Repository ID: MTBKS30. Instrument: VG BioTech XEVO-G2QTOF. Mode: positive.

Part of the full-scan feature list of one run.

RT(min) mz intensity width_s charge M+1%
4.75 630.196 5.7e2 1 - -
4.75 566.218 4.8e2 2 - -
4.75 439.203 8.1e2 1 - -
4.75 630.206 5.4e2 3 - -
4.75 163.038 5.3e2 2 - -
4.75 635.244 3.8e2 1 - -
4.76 705.232 5.5e2 2 - -
4.76 620.247 4.8e2 1 - -
4.76 211.121 5.1e2 2 - -
4.76 705.245 3.8e2 2 - -
4.76 835.301 3.9e2 1 - -
4.76 606.272 3.6e2 1 1 38
4.77 634.238 9.0e2 1 - -
4.77 449.102 8.6e2 1 - -
4.77 130.966 5.0e2 1 - -
4.77 495.159 4.1e2 3 - -
4.77 820.299 5.9e2 3 - -
4.77 566.209 3.4e2 1 1 50
4.78 877.569 3.4e2 1 - -
4.78 820.284 9.2e2 2 - -
4.78 158.002 8.7e2 4 - -
4.78 835.307 4.0e2 1 1 58
4.78 209.156 3.6e2 1 - -
4.79 565.204 8.1e2 1 - -
4.79 169.977 4.0e2 4 - -
4.79 705.224 3.6e2 1 - -
4.79 130.966 4.3e2 3 - -
4.79 433.111 6.7e2 2 - -
4.79 652.227 4.7e2 1 - -
4.79 661.258 3.4e2 1 - -
4.80 110.020 5.6e2 1 - -
4.80 635.236 4.4e2 1 1 30
4.80 565.205 4.8e2 1 - -
4.80 661.248 4.1e2 1 - -
4.80 130.008 3.8e2 2 - -
4.80 359.144 3.6e2 2 - -
4.81 663.253 6.7e2 3 - -
4.81 777.247 3.6e2 3 - -
4.82 836.286 6.2e2 0 - -
4.82 527.190 4.3e2 1 - -
4.82 877.777 3.8e2 1 - -
4.82 128.950 4.2e2 2 - -
4.82 634.235 5.8e2 1 - -
4.82 762.268 6.9e2 1 - -
4.82 763.256 4.2e2 3 1 31
4.83 819.286 8.5e2 2 - -
4.83 163.041 4.0e2 1 - -
4.83 810.336 4.7e2 2 1 34
4.83 836.284 5.7e2 2 - -
4.84 565.215 4.9e2 1 - -
4.84 690.205 8.1e2 1 - -
4.84 662.266 7.1e2 1 1 49
4.84 691.225 6.3e2 1 - -
4.84 457.208 4.4e2 2 - -
4.85 836.273 6.1e2 1 - -
4.85 835.289 9.6e2 1 - -
4.85 835.249 4.6e2 1 - -
4.85 191.140 4.1e2 2 - -
4.85 691.203 3.6e2 1 - -
4.85 818.299 9.3e2 1 - -
4.86 186.956 3.5e2 2 - -
4.86 819.262 4.2e2 1 1 47
4.86 110.018 3.8e2 1 - -
4.87 819.279 7.0e2 1 - -
4.87 457.201 5.0e2 1 1 26
4.87 777.239 5.0e2 1 - -
4.87 553.247 4.1e2 2 - -
4.87 130.006 3.8e2 2 - -
4.87 209.153 6.2e2 4 - -
4.87 819.295 4.3e2 1 - -
4.88 209.151 7.7e2 1 - -
4.88 301.627 6.0e2 1 - -
4.88 359.285 4.1e2 1 - -
4.88 602.249 3.7e2 1 - -
4.88 483.191 5.2e2 1 - -
4.88 630.198 3.7e2 2 1 55
4.89 359.278 6.4e2 1 - -
4.89 609.154 8.2e2 1 - -
4.89 207.065 4.3e2 2 - -
4.89 511.187 3.5e2 1 - -
4.89 818.293 4.6e2 1 - -
4.89 779.285 3.5e2 1 - -
4.89 610.169 4.3e2 2 1 63
4.89 305.250 4.0e2 1 - -
4.90 502.212 3.6e2 1 - -
4.90 359.277 8.8e2 2 - -
4.91 779.263 5.5e2 2 1 22
4.91 493.187 4.6e2 1 - -
4.91 511.201 4.0e2 3 1 52
4.91 834.268 3.9e2 1 - -
4.91 483.190 6.4e2 1 - -
4.91 581.206 5.1e2 2 - -
4.91 440.197 3.9e2 1 - -
4.91 689.234 3.7e2 2 - -
4.92 501.216 8.2e2 1 - -
4.92 323.261 3.5e2 1 - -
4.92 484.211 3.5e2 1 - -
4.92 192.146 5.3e2 3 - -
4.92 458.221 4.3e2 1 - -
4.93 133.101 6.8e2 2 - -
4.93 339.253 5.1e2 2 - -
4.93 655.171 3.7e2 0 - -
4.93 186.955 3.4e2 3 - -
4.93 527.190 4.1e2 2 - -
4.93 549.124 3.5e2 2 - -
4.93 209.156 6.8e2 1 - -
4.94 421.184 7.6e2 3 1 25
4.94 618.238 6.1e2 2 - -
4.94 527.198 4.9e2 1 - -
4.94 629.193 3.8e2 2 - -
4.94 611.175 3.6e2 1 - -
4.95 495.163 6.1e2 2 - -
4.95 458.212 3.8e2 2 1 39
4.95 449.110 4.8e2 3 - -
4.96 649.220 4.5e2 1 - -
4.96 834.260 5.5e2 1 1 65
4.97 834.293 4.8e2 2 - -
4.97 630.259 3.9e2 1 - -
4.98 111.020 8.9e2 5 - -
4.98 158.001 5.2e2 0 - -
4.98 112.018 4.4e2 4 - -
4.98 439.203 3.4e2 1 - -
4.98 834.276 9.5e2 2 - -
4.98 169.977 4.3e2 3 - -
4.98 839.330 3.3e2 0 1 40
4.99 110.020 5.1e2 1 - -
4.99 630.280 4.6e2 3 - -
4.99 211.171 4.0e2 1 - -
4.99 130.966 4.1e2 3 - -
4.99 158.003 8.4e2 2 - -
4.99 834.275 5.1e2 1 - -
5.00 621.267 4.7e2 1 - -
5.00 130.007 3.4e2 3 - -
5.00 648.219 4.2e2 2 - -
5.00 628.173 3.9e2 1 - -
5.00 609.151 4.1e2 1 - -
5.01 158.000 6.0e2 2 - -
5.01 609.179 4.1e2 1 - -
5.02 112.018 4.6e2 1 - -
5.02 111.018 4.2e2 1 - -
5.03 491.180 3.6e2 1 - -
5.03 175.146 3.6e2 1 - -
5.03 449.107 5.0e2 1 - -
5.03 666.189 3.4e2 1 - -
5.04 1151.337 7.7e2 1 - -
5.04 163.041 4.3e2 1 - -
5.04 589.141 3.7e2 1 - -
5.04 547.200 3.7e2 0 - -
5.04 1250.306 8.9e2 1 - -
5.04 1169.336 8.1e2 1 - -
5.04 175.149 3.9e2 2 - -
5.04 761.132 3.6e2 3 - -
5.04 171.149 3.9e2 2 - -
5.04 589.151 3.6e2 1 - -
5.05 581.204 5.8e2 3 - -
5.05 581.214 4.2e2 2 - -
5.05 586.245 4.2e2 1 1 32
5.05 511.199 7.1e2 1 - -
5.06 1170.374 8.7e2 1 1 54
5.06 1152.320 7.0e2 1 - -
5.06 547.210 4.3e2 2 - -
5.06 1251.287 4.3e2 2 - -
5.06 604.259 4.1e2 3 - -
5.06 511.188 7.1e2 4 - -
5.06 1153.343 5.0e2 2 - -
5.06 1251.332 6.1e2 2 - -
5.06 307.265 4.4e2 2 - -
5.06 481.188 7.5e2 1 - -
5.07 666.177 5.4e2 2 1 42
5.07 449.108 4.0e2 3 - -
5.07 586.241 3.4e2 1 - -
5.07 628.164 5.1e2 3 - -
5.07 163.040 4.3e2 1 - -
5.07 568.225 3.4e2 2 - -
5.07 589.137 6.1e2 2 1 41
5.08 666.190 6.8e2 3 1 56
5.08 610.152 7.7e2 4 - -
5.08 1170.335 6.9e2 1 - -
5.08 1153.349 4.7e2 1 - -
5.08 439.176 3.7e2 2 - -
5.08 547.184 3.4e2 1 - -
5.08 441.296 3.4e2 1 - -
5.09 1169.344 8.3e2 1 - -
5.09 192.150 4.9e2 1 - -
5.10 627.179 8.1e2 1 - -
5.10 485.251 5.1e2 1 - -
5.10 457.210 4.7e2 2 - -
5.10 763.140 3.7e2 1 - -
5.10 192.146 4.4e2 2 - -
5.11 529.203 6.2e2 1 - -
5.11 595.180 3.6e2 1 - -
5.11 546.196 6.6e2 1 - -
5.11 1256.355 9.6e2 2 - -
5.11 1151.337 4.5e2 1 - -
5.11 497.216 4.2e2 4 - -
5.11 1258.375 4.1e2 2 - -
5.11 635.231 5.8e2 1 - -
5.11 515.224 3.6e2 2 - -
5.12 1256.376 9.2e2 3 - -
5.12 725.365 4.1e2 1 - -
5.12 635.206 3.7e2 1 1 54
5.12 449.112 4.0e2 1 1 24
5.12 1245.428 3.5e2 1 - -
5.12 630.219 3.4e2 2 - -
5.13 595.181 6.2e2 1 1 29
5.13 343.285 3.9e2 1 - -
5.13 595.190 4.8e2 1 1 38
5.13 615.193 7.6e2 2 - -
5.13 449.107 3.3e2 1 - -
5.14 648.173 7.1e2 1 - -
5.14 635.219 4.9e2 2 - -
5.14 111.020 6.7e2 3 - -
5.14 615.202 7.4e2 2 - -
5.14 343.282 4.3e2 1 - -
5.15 528.188 6.5e2 1 - -
5.15 511.196 7.1e2 1 - -
5.15 615.181 6.4e2 1 - -
5.15 685.405 3.8e2 1 - -
5.15 595.198 3.5e2 1 - -
5.16 528.199 6.4e2 1 - -
5.16 307.262 3.6e2 2 - -
5.16 665.288 3.5e2 1 - -
5.16 523.352 3.5e2 2 1 31
5.16 449.115 3.7e2 2 - -
5.16 609.169 4.3e2 1 - -
5.17 581.204 8.7e2 1 - -
5.17 663.107 4.1e2 1 - -
5.17 590.143 6.4e2 3 - -
5.17 528.204 3.9e2 1 - -
5.17 642.185 7.0e2 2 - -
5.17 626.267 4.5e2 2 - -
5.17 609.156 8.0e2 2 - -
5.17 663.116 4.6e2 2 - -
5.18 449.112 4.7e2 3 - -
5.18 1017.354 5.8e2 2 - -
5.18 537.215 8.7e2 2 - -
5.18 1089.384 4.3e2 1 1 40
5.18 724.372 3.9e2 1 - -
5.18 449.105 3.4e2 1 - -
5.19 649.183 9.6e2 1 - -
5.19 642.192 5.1e2 2 - -
5.19 1018.352 3.8e2 2 - -
5.20 158.001 4.7e2 3 - -
5.20 439.283 6.9e2 2 - -
5.20 646.251 4.1e2 3 1 61
5.20 663.121 3.4e2 2 - -
5.20 633.235 3.4e2 3 - -
5.23 158.961 9.0e2 5 - -
5.23 111.020 7.4e2 3 - -
5.23 481.190 5.5e2 1 - -
5.23 457.295 4.2e2 2 - -
5.23 593.172 3.4e2 1 - -
5.23 110.019 4.2e2 3 - -
5.24 642.194 4.2e2 4 - -
5.24 483.197 6.2e2 1 - -
5.24 611.179 9.1e2 2 1 40
5.24 163.039 4.0e2 1 - -
5.25 512.193 9.5e2 1 - -
5.25 762.274 9.0e2 2 - -
5.25 671.423 4.2e2 1 - -
5.25 747.136 4.8e2 2 - -
5.26 563.189 5.1e2 2 - -
5.26 723.352 4.9e2 1 - -
5.26 495.196 4.6e2 1 - -
5.26 527.197 4.5e2 1 - -
5.26 594.179 3.7e2 1 - -
5.26 595.188 5.3e2 1 1 33
5.26 579.186 4.6e2 1 - -
5.26 627.178 4.1e2 1 - -
5.26 467.194 3.5e2 1 - -
5.27 1117.336 5.7e2 2 1 91
5.27 690.221 4.8e2 3 - -
5.27 579.198 3.7e2 2 - -
5.27 466.186 5.2e2 1 - -
5.27 598.216 4.5e2 2 - -
5.27 491.164 3.8e2 1 - -
5.28 1270.231 3.4e2 1 - -
5.28 467.203 4.5e2 1 - -
5.28 594.169 9.2e2 1 - -
5.28 475.180 6.9e2 2 - -
5.28 612.170 4.8e2 3 1 32
5.28 1141.376 4.8e2 1 - -
5.28 818.294 3.7e2 1 - -
5.28 573.143 8.4e2 3 - -
5.28 762.273 7.8e2 1 - -
5.29 495.190 7.1e2 3 - -
5.29 632.183 5.3e2 4 - -
5.29 595.171 4.8e2 2 - -
5.29 467.168 9.3e2 2 - -
5.29 1218.345 9.2e2 1 - -
5.29 1219.320 5.3e2 1 - -
5.29 183.138 4.6e2 1 - -
5.29 1120.339 5.9e2 1 - -
5.29 632.196 3.5e2 1 - -
5.29 449.106 3.4e2 1 - -
5.29 475.176 8.0e2 3 1 27
5.29 163.039 3.7e2 1 - -
5.29 449.197 6.4e2 4 - -
5.29 818.280 5.1e2 2 - -
5.29 818.264 3.4e2 1 - -
5.30 1140.386 9.2e2 2 - -
5.30 1140.351 9.1e2 1 - -
5.31 1039.396 8.7e2 3 - -
5.31 247.132 5.6e2 2 - -
5.31 611.148 8.1e2 1 - -
5.31 513.192 4.5e2 1 - -
5.31 1271.238 3.4e2 2 1 22
5.31 1040.399 4.8e2 2 - -
5.32 1120.367 5.4e2 1 - -
5.32 747.137 6.7e2 4 1 32
5.32 1039.416 5.7e2 1 - -
5.32 612.163 5.1e2 2 - -
5.32 1121.356 3.6e2 2 - -
5.32 533.260 8.3e2 2 - -
5.33 467.181 8.7e2 1 - -
5.33 1219.319 6.2e2 1 - -
5.33 632.186 3.9e2 3 - -
5.33 573.148 7.2e2 1 - -
5.33 612.262 5.6e2 1 - -
5.33 1139.342 9.0e2 1 - -
5.33 209.153 4.2e2 2 - -
5.33 467.167 4.0e2 1 - -
5.33 155.107 4.1e2 2 - -
5.33 484.200 7.9e2 1 - -
5.33 1039.383 4.6e2 1 - -
5.34 1119.341 5.7e2 1 - -
5.34 610.710 5.0e2 2 - -
5.34 276.623 4.2e2 1 - -
5.34 307.167 3.6e2 1 - -
5.34 552.244 6.4e2 1 - -
5.34 1039.399 4.4e2 1 - -
5.34 611.215 4.2e2 2 2 47
5.34 583.222 4.8e2 2 - -
5.34 428.185 4.7e2 3 - -
5.35 1138.338 5.5e2 2 - -
5.35 738.339 6.7e2 2 - -
5.35 163.040 4.4e2 1 - -
5.35 612.267 4.6e2 2 - -
5.35 612.244 3.6e2 1 - -
5.36 1139.372 5.8e2 1 - -
5.36 552.245 5.2e2 1 - -
5.36 454.267 5.5e2 1 - -
5.36 535.197 3.6e2 1 - -
5.37 441.301 5.5e2 2 - -
5.37 611.150 3.5e2 1 - -
5.37 465.228 3.5e2 0 - -
5.37 583.208 3.3e2 1 - -
5.37 725.372 7.7e2 2 1 41
5.37 554.249 8.4e2 2 - -
5.38 650.192 3.4e2 2 - -
5.38 629.254 3.4e2 2 - -
5.38 631.274 3.6e2 1 - -
5.38 167.143 5.1e2 2 - -
5.38 163.036 4.6e2 1 - -
5.39 646.266 5.0e2 1 - -
5.39 628.262 6.7e2 2 - -
5.39 442.266 4.0e2 3 - -
5.39 611.161 3.4e2 2 - -
5.39 453.261 4.4e2 1 - -
5.40 185.153 8.7e2 3 - -
5.40 613.179 4.1e2 1 - -
5.40 567.214 9.5e2 1 - -
5.40 613.197 4.7e2 2 - -
5.41 112.018 4.4e2 4 - -
5.41 158.961 8.3e2 5 - -
5.41 613.188 4.5e2 1 - -
5.41 580.198 3.6e2 1 1 58
5.42 549.212 3.7e2 1 - -
5.42 110.020 3.6e2 3 - -
5.42 579.189 9.4e2 5 - -
5.42 449.102 4.2e2 1 - -
5.43 511.200 4.1e2 1 - -
5.43 158.002 4.9e2 4 - -
5.43 678.256 4.7e2 1 - -
5.44 111.020 7.9e2 5 - -
5.44 567.221 7.7e2 1 - -
5.44 567.203 8.0e2 1 - -
5.44 580.200 3.7e2 1 - -
5.44 128.951 3.6e2 4 - -
5.44 155.107 3.4e2 1 - -
5.44 513.220 5.8e2 1 - -
5.45 487.192 6.3e2 1 - -
5.45 487.199 5.6e2 1 - -
5.46 481.223 3.4e2 5 1 28
5.46 567.214 9.0e2 1 - -
5.46 467.266 3.4e2 1 - -
5.46 638.192 4.2e2 1 - -
5.46 295.105 4.1e2 1 - -
5.46 567.206 8.8e2 1 - -
5.46 1152.350 7.3e2 1 - -
5.46 137.132 6.8e2 3 - -
5.47 639.203 8.5e2 1 - -
5.47 513.223 5.4e2 1 - -
5.47 295.103 4.5e2 2 - -
5.47 763.143 3.6e2 1 - -
5.47 1251.302 5.5e2 1 - -
5.47 499.234 4.6e2 2 - -
5.47 628.177 3.3e2 1 - -
5.48 667.193 5.8e2 1 1 41
5.48 568.204 4.6e2 2 - -
